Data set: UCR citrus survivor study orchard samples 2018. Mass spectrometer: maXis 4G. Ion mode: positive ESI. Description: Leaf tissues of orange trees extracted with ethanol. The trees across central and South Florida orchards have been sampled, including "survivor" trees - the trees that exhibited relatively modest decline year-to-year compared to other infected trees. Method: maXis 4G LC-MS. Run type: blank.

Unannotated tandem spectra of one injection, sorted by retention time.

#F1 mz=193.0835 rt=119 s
[(86.0764; 27), (101.1401; 19), (107.0482; 17), (118.9738; 15), (128.9857; 6), (133.9615; 13), (135.0025; 13), (135.0431; 44), (143.0869; 20), (146.0683; 19), (150.9682; 20), (169.0423; 21), (170.9278; 14), (171.0922; 37), (176.0358; 9), (193.0850; 100)]

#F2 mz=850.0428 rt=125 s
[(134.9994; 21), (153.0522; 11), (219.0986; 17), (223.0938; 12), (236.9569; 11), (246.9362; 11), (271.9335; 11), (325.1588; 12), (353.1249; 11), (395.0280; 15), (396.0360; 13), (421.1186; 14), (470.9974; 14), (493.0623; 13), (527.0757; 12), (529.8505; 11), (597.8987; 11), (618.7977; 11), (627.1918; 11), (677.0184; 13), (687.5279; 17), (721.4097; 13), (722.4540; 11), (728.9871; 12), (783.1838; 17), (807.9936; 100), (808.9803; 15), (850.0540; 30)]

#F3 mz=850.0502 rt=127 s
[(135.0087; 12), (148.9937; 12), (177.0486; 12), (181.0786; 17), (190.0609; 12), (219.0945; 10), (227.9259; 12), (232.9231; 10), (290.9518; 10), (334.9397; 13), (364.9839; 10), (394.9221; 11), (430.4737; 11), (436.9321; 15), (578.1944; 11), (596.9218; 13), (601.1045; 15), (610.8268; 10), (637.0645; 16), (675.9847; 16), (676.1149; 10), (697.9540; 10), (708.9088; 12), (752.9955; 11), (785.0034; 12), (807.9968; 100), (809.0038; 31), (850.0494; 23)]

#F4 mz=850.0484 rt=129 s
[(166.9513; 13), (175.0354; 12), (175.9888; 14), (245.0460; 14), (296.9625; 11), (297.1290; 12), (298.1064; 12), (299.9307; 16), (302.9259; 12), (308.0960; 19), (347.9918; 12), (372.9836; 14), (373.0053; 14), (405.0097; 12), (431.9360; 13), (446.9074; 13), (475.9048; 12), (492.8721; 12), (521.9536; 12), (548.1854; 14), (675.9987; 12), (682.9742; 11), (696.9898; 17), (740.8491; 14), (758.1308; 15), (767.6160; 14), (808.0032; 100), (808.9968; 12)]

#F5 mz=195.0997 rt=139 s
[(81.0364; 21), (81.0678; 14), (121.1088; 14), (135.0439; 51), (136.0478; 18), (147.9120; 5), (149.1402; 22), (151.0500; 16), (151.0717; 10), (155.0676; 14), (179.0866; 16), (185.9551; 11), (193.1318; 11), (195.0991; 100)]

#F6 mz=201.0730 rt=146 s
[(84.9618; 22), (115.0081; 9), (121.1021; 18), (128.0184; 10), (128.9506; 16), (131.0065; 10), (131.9954; 9), (140.9852; 9), (142.0970; 8), (154.0949; 11), (155.1257; 9), (158.0540; 3), (158.9598; 7), (158.9909; 8), (159.9800; 11), (166.0291; 11), (167.0696; 11), (169.0744; 10), (170.0850; 7), (176.9778; 11), (185.1138; 12), (191.9439; 8), (201.0732; 100)]

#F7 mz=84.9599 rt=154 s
[(84.0441; 100), (84.9614; 16), (85.0490; 39)]

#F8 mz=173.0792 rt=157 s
[(84.9585; 23), (88.0115; 23), (107.0843; 14), (109.1011; 24), (113.9855; 15), (119.0025; 14), (126.9800; 10), (132.0058; 38), (142.9287; 12), (143.9964; 10), (150.0147; 57), (155.1088; 21), (156.0383; 13), (157.0807; 14), (168.0243; 14), (173.0786; 100)]

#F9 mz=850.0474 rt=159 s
[(128.9558; 16), (132.9861; 12), (133.9855; 12), (135.0018; 29), (164.9687; 12), (214.0640; 13), (244.9288; 14), (250.1077; 15), (261.9671; 16), (265.0148; 13), (281.0660; 14), (297.1259; 14), (357.0015; 15), (369.1282; 12), (391.9421; 13), (424.9605; 16), (448.9814; 12), (461.9991; 21), (485.9374; 15), (526.9742; 15), (646.4871; 13), (661.4289; 22), (683.0730; 16), (805.1104; 16), (808.0024; 100), (808.9944; 22), (816.6821; 17), (850.0417; 17)]

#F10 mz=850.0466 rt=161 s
[(90.9793; 14), (132.9861; 26), (133.9855; 15), (164.9718; 17), (236.9548; 17), (254.1178; 15), (259.1939; 15), (267.1703; 14), (324.9690; 15), (411.9449; 15), (423.1058; 14), (509.8481; 15), (537.1486; 14), (574.2640; 14), (580.4532; 14), (635.9705; 24), (664.5400; 14), (675.9756; 16), (690.2708; 15), (694.8447; 13), (705.4329; 14), (716.8241; 13), (768.0441; 15), (807.9432; 14), (808.0029; 100), (809.0033; 21), (809.0362; 19), (850.0593; 16)]

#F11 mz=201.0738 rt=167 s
[(93.0649; 12), (113.9642; 15), (128.9506; 14), (130.9745; 9), (131.9964; 15), (135.9466; 15), (136.0030; 14), (141.0889; 17), (146.9514; 18), (156.1744; 16), (157.0547; 19), (158.9617; 8), (177.1431; 14), (177.9816; 16), (182.0883; 15), (182.1253; 17), (191.0655; 15), (193.1567; 14), (201.0735; 100)]

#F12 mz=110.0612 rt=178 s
[(77.9982; 47), (82.9961; 20), (87.0032; 100), (88.0241; 61), (90.9482; 12), (96.0088; 62), (99.0123; 33), (110.0619; 82)]

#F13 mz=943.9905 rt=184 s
[(152.8025; 16), (161.0176; 27), (217.0815; 40), (218.0816; 15), (266.9610; 15), (277.0979; 17), (294.9770; 13), (305.0289; 13), (347.0416; 13), (366.8480; 12), (398.9466; 16), (405.9866; 13), (429.0622; 13), (483.1201; 13), (500.0259; 15), (600.9207; 15), (602.8727; 13), (607.8999; 14), (608.9241; 14), (642.7652; 14), (686.8124; 13), (710.8411; 14), (745.0652; 15), (790.9977; 14), (793.4554; 14), (798.8106; 15), (839.9987; 17), (943.9864; 100)]

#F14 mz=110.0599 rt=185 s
[(83.0889; 7), (87.0047; 100), (88.0237; 7), (96.0125; 14), (99.0127; 5), (99.9465; 9), (105.0143; 9), (110.0595; 78)]

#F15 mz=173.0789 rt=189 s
[(84.9643; 12), (88.0156; 17), (90.8981; 5), (95.0831; 9), (97.0638; 6), (101.0285; 16), (108.9851; 5), (109.1024; 15), (113.9859; 10), (127.1120; 11), (132.0033; 37), (132.9258; 9), (133.0102; 7), (141.9726; 8), (150.0167; 34), (151.0580; 13), (173.0779; 100)]

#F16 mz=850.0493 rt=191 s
[(111.9759; 22), (176.0368; 16), (176.9716; 18), (179.9811; 14), (229.1314; 18), (247.0101; 14), (253.1417; 16), (347.0421; 22), (371.9499; 14), (379.0473; 14), (402.9752; 14), (415.1394; 14), (490.9352; 15), (553.9389; 14), (583.1979; 16), (594.9081; 14), (625.8743; 16), (657.2881; 15), (660.0710; 16), (675.1822; 15), (676.0698; 14), (680.4943; 18), (694.1622; 16), (717.9743; 15), (739.3179; 14), (807.8840; 14), (808.0031; 100), (808.9963; 77)]

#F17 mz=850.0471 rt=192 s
[(85.9532; 18), (134.9987; 24), (155.9820; 20), (175.0351; 13), (183.0813; 19), (189.0483; 18), (201.1263; 24), (212.9057; 13), (216.9512; 25), (236.9716; 20), (245.9306; 22), (311.9615; 16), (354.8382; 15), (388.2062; 16), (410.8849; 16), (479.8796; 14), (511.9758; 18), (542.9512; 17), (622.8555; 17), (622.9681; 14), (668.3213; 16), (670.8217; 21), (749.9243; 17), (771.3351; 14), (795.9633; 14), (804.9980; 22), (808.0061; 100), (846.3885; 25)]

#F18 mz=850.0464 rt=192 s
[(132.9906; 19), (133.9719; 17), (152.9992; 18), (197.0771; 17), (198.9591; 17), (236.9609; 23), (245.0049; 18), (246.9331; 24), (256.9576; 17), (258.9834; 17), (391.9415; 17), (423.7271; 21), (444.1777; 17), (449.9504; 19), (545.8185; 19), (596.9412; 19), (613.0027; 18), (620.0375; 17), (640.9958; 19), (647.3751; 22), (654.6214; 18), (675.9678; 22), (721.2668; 21), (736.1161; 23), (784.1851; 22), (807.9119; 22), (808.0027; 100), (850.0535; 71)]

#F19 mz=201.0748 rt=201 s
[(78.0120; 13), (97.0305; 13), (108.0479; 12), (109.1014; 8), (114.9872; 5), (115.9773; 9), (117.9324; 8), (121.0940; 13), (122.9948; 14), (128.9504; 11), (135.9500; 12), (137.9670; 7), (140.9824; 17), (158.9582; 9), (160.1401; 9), (169.1213; 11), (172.0745; 12), (176.9732; 13), (183.1355; 8), (201.0735; 100)]

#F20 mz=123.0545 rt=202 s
[(79.0184; 10), (80.0491; 8), (84.9610; 8), (86.0944; 7), (95.0511; 8), (101.0260; 11), (108.9637; 11), (110.0346; 14), (113.9675; 16), (113.9895; 8), (123.0549; 100)]

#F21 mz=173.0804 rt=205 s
[(82.0402; 10), (84.9563; 5), (98.0653; 13), (115.0767; 11), (132.0039; 42), (141.0199; 10), (150.0140; 46), (154.1240; 17), (155.0729; 9), (155.1030; 9), (156.0818; 10), (156.0952; 10), (173.0809; 100)]

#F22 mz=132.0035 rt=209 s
[(85.0826; 10), (86.0962; 100), (88.0134; 7), (97.0273; 18), (98.0060; 15), (113.9661; 5), (122.0186; 21), (132.0014; 24)]

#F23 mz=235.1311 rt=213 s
[(106.0249; 16), (119.0033; 15), (125.0120; 14), (126.1287; 15), (135.9631; 14), (140.0112; 12), (142.0217; 10), (148.9409; 16), (169.0154; 5), (172.1139; 16), (176.0004; 10), (179.1187; 13), (189.1028; 13), (189.1273; 17), (201.1207; 14), (211.0123; 14), (212.0532; 12), (212.9435; 32), (219.1842; 15), (222.0809; 21), (228.9583; 12), (235.1328; 100)]

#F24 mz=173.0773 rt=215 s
[(86.9482; 7), (97.0646; 6), (109.1014; 13), (113.9867; 13), (122.0179; 7), (131.0297; 3), (132.0014; 26), (133.9898; 7), (137.0952; 8), (144.1425; 5), (149.0110; 7), (150.0125; 86), (151.0153; 5), (151.9754; 4), (155.1078; 8), (161.0525; 10), (165.0522; 6), (173.0803; 100)]

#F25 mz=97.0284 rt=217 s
[(96.0441; 100), (97.0103; 9), (97.0427; 18), (97.0668; 27)]

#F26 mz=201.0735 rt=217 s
[(100.0757; 10), (130.9287; 12), (135.0032; 10), (140.9894; 11), (143.9765; 14), (146.9596; 12), (158.9710; 10), (159.1365; 12), (165.0900; 15), (178.9814; 6), (183.0599; 10), (183.1403; 15), (194.9911; 8), (201.0738; 100)]

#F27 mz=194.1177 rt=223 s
[(89.0587; 13), (102.9684; 10), (107.0840; 9), (108.0483; 9), (112.9904; 4), (114.0356; 14), (131.9178; 11), (133.9672; 20), (135.0452; 56), (142.0826; 9), (148.9745; 12), (149.0908; 12), (149.1061; 11), (151.0983; 8), (152.9462; 12), (152.9672; 8), (169.0183; 15), (169.9288; 20), (177.0113; 12), (184.9521; 14), (185.1538; 8), (194.1193; 100)]

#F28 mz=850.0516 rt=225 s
[(153.0021; 13), (203.0669; 21), (203.1003; 16), (221.0766; 15), (227.9191; 14), (228.9215; 15), (245.9360; 14), (262.1023; 12), (299.8451; 12), (361.9517; 12), (365.0218; 12), (367.2515; 14), (424.4738; 19), (424.9734; 13), (442.9889; 12), (458.8962; 13), (466.9259; 14), (477.3645; 17), (528.8644; 16), (556.8238; 13), (556.9913; 13), (675.9863; 20), (694.0202; 15), (728.8824; 13), (777.0480; 19), (807.9158; 13), (808.0023; 100), (808.2495; 14)]

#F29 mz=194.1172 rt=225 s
[(84.9355; 12), (107.0460; 19), (111.0428; 17), (123.0453; 11), (135.0454; 37), (136.9763; 10), (151.0472; 25), (152.9738; 15), (156.9619; 11), (157.0287; 24), (160.0860; 20), (166.9908; 15), (171.0309; 23), (175.0815; 11), (194.1158; 100)]

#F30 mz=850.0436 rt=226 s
[(127.0858; 15), (132.9835; 16), (135.0045; 18), (153.0018; 15), (215.1465; 21), (216.9307; 17), (217.0776; 14), (219.0303; 15), (234.9626; 13), (246.9215; 14), (327.2303; 15), (359.0306; 14), (361.1898; 21), (390.9575; 14), (422.8800; 13), (471.0699; 15), (505.2819; 14), (564.8886; 19), (583.0372; 15), (621.0486; 16), (673.8654; 20), (690.9444; 16), (728.0612; 14), (807.9937; 100), (808.0618; 18), (809.0256; 39), (836.8518; 14), (850.0493; 40)]
